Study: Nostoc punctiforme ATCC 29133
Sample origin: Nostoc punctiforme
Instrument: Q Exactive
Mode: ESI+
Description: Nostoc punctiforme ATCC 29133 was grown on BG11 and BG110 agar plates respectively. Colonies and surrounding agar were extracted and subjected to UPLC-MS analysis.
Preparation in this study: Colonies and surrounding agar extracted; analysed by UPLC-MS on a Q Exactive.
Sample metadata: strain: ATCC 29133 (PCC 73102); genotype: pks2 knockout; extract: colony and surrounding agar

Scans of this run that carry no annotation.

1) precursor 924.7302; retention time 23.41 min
845.7776, 61
844.7727, 99
827.7666, 59
826.7639, 100
647.2165, 4
646.2188, 3
645.2186, 4
599.4607, 2
595.1824, 2
514.9290, 2
502.2904, 9
467.2061, 11
465.3729, 14
460.2542, 2
459.2490, 20
441.2377, 3
430.8045, 2
421.2305, 2
306.2773, 3
206.8394, 2
186.0674, 2
185.0777, 2
184.0744, 16
140.1292, 2
92.0475, 6

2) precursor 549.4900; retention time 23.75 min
549.4878, 7
498.2287, 1
494.2287, 4
493.2246, 16
476.2173, 28
475.2135, 100
458.2065, 4
457.2023, 13
419.1889, 2
339.2206, 8
321.2101, 3
303.0169, 2
285.0048, 2
246.9894, 3
237.2214, 1
228.9784, 8
184.0732, 3
133.0862, 3
109.1016, 3
95.0860, 5
92.0483, 2
89.0605, 5
85.1019, 3
83.0863, 3
81.0705, 3
71.0864, 5
69.0707, 3
57.0708, 3

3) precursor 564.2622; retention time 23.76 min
524.2380, 9
523.2345, 30
518.2543, 4
498.2291, 3
491.1881, 6
490.1881, 3
489.2328, 3
476.2166, 22
475.2132, 100
473.1757, 3
468.2143, 7
467.2076, 28
458.2075, 3
457.2010, 12
450.1986, 5
449.1982, 15
393.1718, 3
339.2904, 2
313.2722, 1
303.0159, 3
285.0043, 4
246.9895, 4
228.9787, 9
210.9684, 1
172.9521, 2
133.0861, 4
95.0863, 1
89.0604, 5

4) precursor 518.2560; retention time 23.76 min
477.2229, 9
476.2167, 61
475.2139, 100
459.4185, 4
457.2039, 16
410.2351, 3
325.2758, 5
324.0643, 3
299.0608, 13
279.3140, 3
228.9780, 3
195.0031, 16
177.1128, 3
167.0552, 5
133.0858, 6
102.0920, 5
95.0866, 3
89.0604, 16
86.0973, 3
71.0865, 3
69.0707, 4
60.0565, 2
59.0612, 4

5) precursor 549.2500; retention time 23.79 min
549.2503, 15
494.2249, 4
493.2242, 15
476.2168, 26
475.2133, 100
458.2055, 4
457.2026, 18
451.2287, 1
419.1883, 1
340.2260, 1
339.2194, 7
321.2112, 3
285.0050, 4
246.9896, 3
228.9785, 9
210.9682, 1
184.0735, 3
177.1124, 2
135.1169, 2
133.0861, 3
109.1018, 3
95.0860, 3
89.0604, 5
85.1019, 1
83.0862, 3
81.0704, 2
71.0864, 3
57.0709, 3

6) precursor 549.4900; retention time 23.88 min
549.4894, 4
498.2295, 3
494.2274, 5
493.2235, 16
476.2169, 26
475.2133, 100
458.2065, 4
457.2016, 13
419.1874, 3
339.2212, 6
321.2111, 4
285.0050, 3
246.9882, 5
228.9783, 6
184.0736, 5
172.9526, 3
133.0856, 2
121.1020, 1
109.1017, 2
97.1018, 1
95.0862, 4
92.0413, 2
89.0604, 5
83.0863, 3
81.0706, 3
71.0863, 4
69.0707, 2
57.0707, 3

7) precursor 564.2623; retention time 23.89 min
524.2359, 13
523.2347, 51
523.1563, 2
518.2551, 5
505.2191, 2
491.1845, 12
490.1886, 6
476.2165, 25
475.2136, 100
473.1747, 5
468.2091, 8
467.2085, 37
457.2006, 11
450.1997, 2
449.1975, 23
393.1689, 3
339.2898, 2
337.1803, 2
313.2737, 2
303.0133, 4
285.0049, 5
246.9890, 8
228.9789, 12
190.9631, 2
172.9525, 3
133.0863, 9
97.1020, 2
89.0604, 7

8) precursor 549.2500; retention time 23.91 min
549.2499, 12
498.2270, 2
494.2287, 4
493.2247, 18
476.2173, 24
475.2135, 100
458.2082, 4
457.2018, 14
340.2224, 1
339.2204, 7
321.2096, 3
285.0038, 3
246.9889, 3
228.9787, 7
184.0732, 2
133.0864, 3
123.1173, 1
121.1017, 1
109.1016, 1
97.1020, 1
95.0862, 2
89.0604, 5
85.1021, 1
83.0862, 1
81.0707, 2
71.0864, 4
69.0707, 1
57.0708, 3

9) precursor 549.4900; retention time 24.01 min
549.4894, 6
519.6758, 1
498.2313, 2
494.2244, 2
493.2236, 17
476.2173, 27
475.2136, 100
458.2047, 2
457.2019, 12
401.8843, 1
339.2211, 5
321.2106, 2
285.0045, 2
246.9897, 2
228.9788, 6
195.0027, 2
184.0736, 5
133.0865, 3
123.1171, 2
121.1022, 1
111.1170, 2
104.1075, 2
95.0860, 3
89.0603, 6
83.0866, 2
81.0706, 2
71.0863, 2
57.0708, 2

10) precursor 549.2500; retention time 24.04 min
549.2501, 16
494.2262, 5
493.2245, 15
476.2174, 25
475.2137, 100
458.2083, 1
457.2018, 12
419.1826, 3
339.2206, 8
303.0150, 2
246.9894, 2
228.9788, 7
195.0030, 1
184.0732, 7
133.0863, 4
121.1019, 1
109.1020, 2
104.1076, 2
97.1019, 2
95.0860, 5
92.0407, 2
89.0604, 6
85.1019, 2
83.0863, 2
81.0706, 4
71.0864, 2
69.0708, 2
57.0708, 2

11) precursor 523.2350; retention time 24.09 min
523.2376, 9
506.3613, 4
468.2099, 4
467.2071, 13
463.2204, 26
449.1967, 12
339.2903, 18
337.2741, 3
228.9785, 4
210.9764, 4
207.2583, 3
184.0736, 100
183.0547, 3
167.9798, 4
110.0913, 2
107.9674, 3
104.1076, 41
92.0482, 7
89.0601, 4
86.0972, 4
86.0608, 3
80.9488, 4
71.0866, 3
69.0710, 3
57.0709, 2

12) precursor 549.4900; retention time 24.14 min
549.4844, 6
498.2283, 2
494.2260, 5
493.2242, 16
476.2169, 32
475.2136, 100
458.2065, 3
457.2026, 11
419.1888, 3
339.2206, 9
321.2091, 2
295.2319, 2
246.9884, 2
228.9787, 7
195.0040, 2
184.0737, 3
159.8680, 2
157.0841, 2
133.0866, 2
123.1174, 2
104.1073, 2
95.0865, 2
89.0604, 6
83.0863, 2
81.0706, 2
80.9486, 2
69.0706, 2
57.0707, 2
